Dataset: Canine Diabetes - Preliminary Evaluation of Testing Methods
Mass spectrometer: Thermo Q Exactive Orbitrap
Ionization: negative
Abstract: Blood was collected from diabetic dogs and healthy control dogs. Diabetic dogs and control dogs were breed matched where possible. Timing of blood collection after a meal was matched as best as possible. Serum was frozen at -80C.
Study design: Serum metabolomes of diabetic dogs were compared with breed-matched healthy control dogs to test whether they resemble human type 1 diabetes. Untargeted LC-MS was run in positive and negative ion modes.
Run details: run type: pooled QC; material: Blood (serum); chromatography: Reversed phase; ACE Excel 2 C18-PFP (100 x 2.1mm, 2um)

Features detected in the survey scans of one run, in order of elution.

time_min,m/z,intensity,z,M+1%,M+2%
0.85,82.954,2.1e5,-,-,-
0.85,162.977,2.1e5,-,-,-
0.85,114.020,1.7e5,-,-,-
0.85,216.996,1.6e5,-,-,-
0.85,173.007,1.5e5,-,-,-
0.85,261.072,1.5e5,-,-,-
0.85,180.034,1.5e5,-,-,-
0.85,100.040,1.0e5,-,-,-
0.85,84.951,6.9e4,-,-,-
0.85,281.051,3.1e5,-,-,-
0.85,261.042,2.0e5,-,-,-
0.85,88.965,1.9e5,-,-,-
0.85,92.007,1.4e5,-,-,-
0.85,127.051,1.3e5,-,-,-
0.85,216.930,1.1e5,-,-,-
0.85,269.088,7.7e4,-,-,-
0.85,234.977,7.6e4,-,-,-
0.85,165.077,7.4e4,-,-,-
0.85,260.046,6.1e4,-,-,-
0.85,97.004,2.0e5,-,-,-
0.85,128.981,8.8e4,-,-,-
0.85,219.032,8.5e4,-,-,-
0.85,146.010,5.7e4,-,-,-
0.86,126.904,1.1e5,-,-,-
0.86,247.026,9.4e4,-,-,-
0.86,249.957,9.3e4,-,-,-
0.86,334.921,7.4e4,-,-,-
0.86,236.971,5.8e4,-,-,-
0.86,277.054,5.8e4,-,-,-
0.86,110.975,1.2e5,-,-,-
0.86,239.077,6.7e4,-,-,-
0.86,232.915,5.8e4,-,-,-
0.86,232.903,2.0e5,-,-,-
0.86,132.013,1.8e5,-,-,-
0.86,418.903,1.3e5,-,-,-
0.86,239.041,1.1e5,-,-,-
0.86,240.928,7.8e4,-,-,-
0.86,257.971,6.8e4,-,-,-
0.86,187.047,6.8e4,-,-,-
0.86,189.021,5.7e4,-,-,-
0.87,312.943,3.0e5,1,8,-
0.87,322.898,1.4e5,-,-,-
0.87,259.986,1.2e5,-,-,-
0.87,231.955,6.8e4,-,-,-
0.87,114.056,6.6e4,-,-,-
0.87,89.010,1.9e5,-,-,-
0.87,204.980,1.2e5,-,-,-
0.87,145.008,1.1e5,-,-,-
0.87,186.986,6.0e4,-,-,-
0.87,323.073,5.9e4,-,-,-
0.88,172.831,2.0e5,-,-,-
0.88,168.836,1.8e5,-,-,-
0.88,142.996,1.4e5,-,-,-
0.88,242.943,1.1e5,-,-,-
0.88,377.085,1.1e5,1,18,26
0.88,174.828,1.0e5,-,-,-
0.88,204.966,9.4e4,-,-,-
0.88,132.967,8.4e4,-,-,-
0.88,170.833,3.0e5,-,-,-
0.88,387.114,1.9e5,1,16,-
0.88,431.104,1.5e5,-,-,-
0.89,202.941,1.7e5,-,-,-
0.89,298.917,1.5e5,1,16,-
0.89,258.075,8.0e4,-,-,-
0.89,216.992,6.1e4,-,-,-
0.90,182.013,1.1e5,-,-,-
0.90,276.066,9.5e4,-,-,-
0.90,88.901,8.5e4,-,-,-
0.90,89.077,8.4e4,-,-,-
0.90,287.052,8.4e4,-,-,-
0.90,299.019,6.5e4,-,-,-
0.90,237.049,3.6e5,-,-,-
0.90,166.039,1.7e5,-,-,-
0.90,134.028,7.0e4,-,-,-
0.91,198.050,3.9e5,1,7,-
0.91,163.025,3.5e5,1,6,-
0.91,341.999,3.2e5,-,-,-
0.91,188.021,1.3e5,-,-,-
0.91,242.039,1.2e5,-,-,-
0.91,327.044,1.1e5,-,-,-
0.91,260.020,1.1e5,-,-,-
0.91,160.062,9.4e4,-,-,-
0.91,133.081,1.3e5,-,-,-
0.91,455.972,1.2e5,-,-,-
0.91,660.044,9.4e4,-,-,-
0.91,373.000,7.7e4,-,-,-
0.91,305.063,7.2e4,-,-,-
0.91,220.057,5.7e4,-,-,-
0.92,631.090,1.6e5,1,23,-
0.92,274.104,1.3e5,1,8,-
0.92,314.034,8.1e4,-,-,-
0.92,427.019,3.8e5,1,15,-
0.92,383.029,1.5e5,1,18,-
0.92,343.007,1.4e5,-,-,-
0.92,661.049,7.2e4,1,30,-
0.92,411.982,6.5e4,1,12,-
0.92,444.999,6.1e4,-,-,-
0.93,190.928,2.1e5,-,-,-
0.93,157.037,2.0e5,-,-,-
0.93,112.052,1.6e5,-,-,-
